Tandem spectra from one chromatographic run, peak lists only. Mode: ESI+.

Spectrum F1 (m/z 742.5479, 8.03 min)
MZ,height (%)
126.0945,17
138.0944,90
156.1042,36
184.0754,82
195.1764,23
237.2216,15
245.2272,26
254.2467,33
261.2174,17
272.2580,43
273.2243,57
290.2484,100
291.2488,36
308.2619,27
392.3189,55
410.3233,38
603.5314,49
605.5597,33

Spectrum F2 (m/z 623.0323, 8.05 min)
MZ,height (%)
269.9373,5
289.9445,8
331.9559,10
351.9593,10
353.9553,7
393.9692,24
395.9673,5
413.9758,16
415.9718,14
455.9874,20
457.9821,8
475.9948,24
477.9887,44
540.0059,93
541.0102,10
558.0172,36
620.7044,8
623.0328,100

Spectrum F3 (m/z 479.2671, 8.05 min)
MZ,height (%)
123.1195,2
133.0878,1
147.1227,1
201.0950,1
203.0962,1
207.1116,1
211.0943,1
219.1824,1
256.3013,2
267.2174,1
272.2572,1
284.3431,1
299.0573,1
374.8141,2
403.2249,1
413.2882,1
444.3995,1
479.2684,100

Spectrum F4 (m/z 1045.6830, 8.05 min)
MZ,height (%)
184.0756,7
592.6726,17
629.3663,8
741.4609,8
757.4051,11
757.4395,9
783.4699,8
813.5171,8
845.5074,7
851.4916,10
869.5052,19
870.5066,15
955.5791,10
957.5941,49
958.6006,32
959.5951,10
1043.6755,21
1045.6809,100

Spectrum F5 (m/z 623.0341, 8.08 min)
MZ,height (%)
331.9523,16
351.9597,8
352.9413,5
353.9540,6
393.9688,23
395.9669,5
413.9757,14
415.9706,12
455.9866,20
457.9858,6
475.9932,21
477.9895,38
478.9865,5
540.0055,100
541.0089,10
558.0170,35
620.7067,10
623.0319,100

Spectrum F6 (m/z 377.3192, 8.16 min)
MZ,height (%)
107.0904,4
142.0800,7
149.1343,10
157.1039,100
158.1073,12
159.1199,47
160.1214,5
171.1194,10
183.1170,6
195.1187,5
197.1328,8
209.1337,5
211.1490,5
223.1477,5
237.1643,4
251.1817,5
253.1949,5
377.3187,53

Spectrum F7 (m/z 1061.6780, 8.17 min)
MZ,height (%)
333.2042,17
589.3392,9
603.3484,9
629.3661,12
683.4492,12
713.4648,8
715.4445,10
749.4531,9
755.4682,14
813.4760,18
814.4792,9
843.5620,11
901.5670,14
902.5695,9
973.5891,58
974.5936,34
1059.6615,9
1061.6799,100

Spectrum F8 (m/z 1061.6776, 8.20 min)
MZ,height (%)
333.2031,19
571.3521,14
573.3415,12
589.3337,18
603.3513,22
629.3666,20
715.4429,13
733.4502,15
741.4615,18
755.4777,18
813.4771,18
867.5614,13
901.5656,26
902.5684,13
973.5837,45
974.5920,27
975.5984,12
1061.6780,100

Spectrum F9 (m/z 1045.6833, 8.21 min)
MZ,height (%)
333.2006,14
335.2177,9
573.3348,10
701.4620,12
715.4661,9
755.4731,10
797.4792,14
811.5035,10
867.5892,10
868.5588,9
885.5822,12
886.5761,11
917.5543,13
957.5958,41
958.5972,24
959.6025,13
1043.6666,17
1045.6831,100

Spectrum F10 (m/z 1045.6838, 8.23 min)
MZ,height (%)
629.3655,6
643.3820,6
741.4591,6
755.4744,6
773.4823,7
797.4830,11
811.4916,6
867.5620,7
883.5838,7
885.5752,20
886.5786,11
899.5810,8
900.5934,6
957.5968,41
958.6003,25
959.6043,9
1043.6660,10
1045.6840,100

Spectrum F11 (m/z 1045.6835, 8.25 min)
MZ,height (%)
333.2043,9
589.3380,11
629.3654,13
715.4525,10
717.4542,10
739.4738,13
741.4548,13
755.4759,15
756.4787,9
797.4837,17
867.5581,9
885.5763,20
886.5806,16
899.5894,9
957.5916,45
958.5952,25
959.6023,9
1045.6835,100

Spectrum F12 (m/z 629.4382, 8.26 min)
MZ,height (%)
135.1213,4
195.0644,11
197.0797,18
205.1214,100
206.1237,8
207.1008,29
208.1090,4
223.1330,4
247.1301,78
248.1345,12
306.1699,5
317.2093,11
318.2125,8
335.2188,9
355.0708,4
447.3061,11
455.3491,8
627.4118,10

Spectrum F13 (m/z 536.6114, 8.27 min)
MZ,height (%)
284.3303,3
285.3338,1
534.5956,1
536.6110,100

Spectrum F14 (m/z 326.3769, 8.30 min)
MZ,height (%)
120.0734,3
135.1161,3
137.1461,4
149.1384,3
177.1119,2
183.1435,3
217.0718,3
284.3303,21
285.3328,5
296.3289,3
310.3071,5
324.3237,11
326.3762,100

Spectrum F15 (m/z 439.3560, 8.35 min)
MZ,height (%)
109.1056,9
119.0897,6
137.1391,6
145.1025,7
149.1313,5
161.1389,9
189.1736,6
205.1614,8
207.1762,5
215.1849,6
233.1569,10
233.1927,9
270.3077,5
284.3293,5
287.2412,6
301.2085,5
437.1919,6
439.3549,100

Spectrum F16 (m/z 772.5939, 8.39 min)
MZ,height (%)
184.0751,100
245.2251,8
247.2427,8
257.2269,21
274.2526,27
275.2379,43
276.2403,8
280.2650,11
282.2800,7
292.2639,42
293.2628,8
300.2902,64
301.2922,11
310.2740,9
556.5126,7
574.5194,21
575.5240,9
592.5302,13

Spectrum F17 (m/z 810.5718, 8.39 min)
MZ,height (%)
184.0752,19
201.0387,90
202.0444,26
203.0549,68
312.1176,27
313.1249,30
330.1511,21
348.2857,54
349.2905,16
418.3262,53
419.3307,17
432.3447,44
582.3605,29
610.3911,26
611.3967,26
640.4024,25
792.5609,18
810.5718,100

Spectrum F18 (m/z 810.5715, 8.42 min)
MZ,height (%)
184.0742,46
185.0444,24
201.0388,100
202.0467,32
203.0532,82
312.1161,24
313.1216,24
340.3904,34
348.2855,58
417.3684,17
418.3302,50
432.3433,51
582.3613,29
610.3905,24
611.4000,21
640.4034,28
792.5577,18
810.5754,88

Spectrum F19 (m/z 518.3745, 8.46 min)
MZ,height (%)
249.0681,8
305.1292,30
306.1313,5
361.1916,100
362.1953,23
363.2007,2
417.2538,37
418.2578,10
473.3161,12
474.3195,3

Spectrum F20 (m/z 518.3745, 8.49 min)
MZ,height (%)
249.0677,8
305.1309,34
306.1336,7
361.1915,100
362.1949,24
363.2008,3
417.2550,40
417.3295,2
418.2627,9
473.3169,11
474.3209,9

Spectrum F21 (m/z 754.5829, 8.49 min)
MZ,height (%)
95.0916,9
131.0892,12
145.1052,25
159.1197,17
184.0748,36
193.1965,11
245.2274,42
257.2257,62
258.2306,12
262.2503,11
274.2532,100
275.2377,80
276.2431,14
292.2620,30
300.2893,18
556.5078,17
557.5190,10
574.5160,21

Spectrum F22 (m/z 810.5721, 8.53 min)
MZ,height (%)
146.9849,2
184.0747,4
340.3936,4
348.2881,4
384.1639,7
640.4027,4
666.4178,100
667.4226,35
668.4254,9
778.5454,4
779.5508,2
792.5564,8
793.5629,5
810.5691,18

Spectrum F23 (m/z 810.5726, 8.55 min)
MZ,height (%)
146.9857,6
184.0749,11
208.0003,3
340.3922,11
348.2864,6
384.1567,7
385.1631,4
486.3539,3
626.3846,4
640.4023,9
666.4170,100
667.4194,40
668.4260,10
751.5365,3
778.5441,7
792.5635,9
793.5710,4
810.5743,21

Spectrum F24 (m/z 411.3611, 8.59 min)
MZ,height (%)
119.0893,4
123.1244,3
129.0746,3
135.1186,6
145.1037,6
147.1190,7
159.1205,8
171.1200,3
183.1209,4
212.2396,3
352.3946,29
353.3958,11
392.4281,4
394.4395,100
395.4452,21
396.4440,3
409.4572,3
411.3620,3

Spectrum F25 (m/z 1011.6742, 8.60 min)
MZ,height (%)
282.1450,22
296.1974,53
300.1553,66
381.2489,40
413.2378,100
414.2448,22
498.2934,86
499.2969,26
512.3066,82
513.3094,30
725.4211,41
773.4912,21
923.5851,46
924.5894,32
925.6000,36
926.6072,21
1009.6581,27
1011.6830,53

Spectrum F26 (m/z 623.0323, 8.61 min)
MZ,height (%)
289.9435,6
331.9533,10
351.9580,10
373.9633,6
393.9695,19
395.9657,5
413.9765,13
415.9702,14
455.9850,21
457.9811,5
475.9923,24
477.9875,42
478.9843,5
540.0053,100
541.0068,10
558.0154,33
620.7068,20
623.0323,98

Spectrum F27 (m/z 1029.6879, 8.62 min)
MZ,height (%)
300.1569,17
335.2250,18
413.2386,25
433.2548,17
512.3078,31
629.3631,18
740.4811,17
755.4675,17
757.4932,16
811.5695,17
853.5125,38
854.5123,26
923.5936,19
924.5866,17
941.6011,100
942.6021,52
1027.6721,20
1029.6884,92

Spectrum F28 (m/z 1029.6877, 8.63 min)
MZ,height (%)
300.1564,21
333.2061,17
335.2192,25
413.2404,27
512.3077,24
557.3395,16
629.3680,18
739.4722,19
757.4733,15
781.4835,20
853.5115,48
854.5204,23
923.5901,26
924.5931,18
941.5962,90
942.6031,53
943.6023,20
1029.6842,100

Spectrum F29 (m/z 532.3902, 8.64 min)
MZ,height (%)
263.0850,6
284.3306,6
319.1454,26
320.1480,5
375.2070,100
376.2111,25
377.2152,4
431.2698,36
432.2742,8
487.3332,13
488.3376,3

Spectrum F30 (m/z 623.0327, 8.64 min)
MZ,height (%)
289.9428,7
311.9477,5
312.3254,84
313.3284,16
331.9515,12
351.9605,9
393.9702,19
413.9763,14
415.9721,15
455.9854,16
457.9817,8
475.9930,19
477.9873,40
540.0056,100
541.0104,14
558.0143,32
620.7075,15
623.0330,90

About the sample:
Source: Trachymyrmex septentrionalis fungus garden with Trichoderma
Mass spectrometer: impact
Material: fungus garden
Treatment: Trichoderma sp. JKS1879
Extract: dichloromethane-methanol 2:1
Project: Trachymyrmex septentrionalis fungus garden colonized with Trichoderma sp JKS1879 JKS1921 and JKS1884
Repository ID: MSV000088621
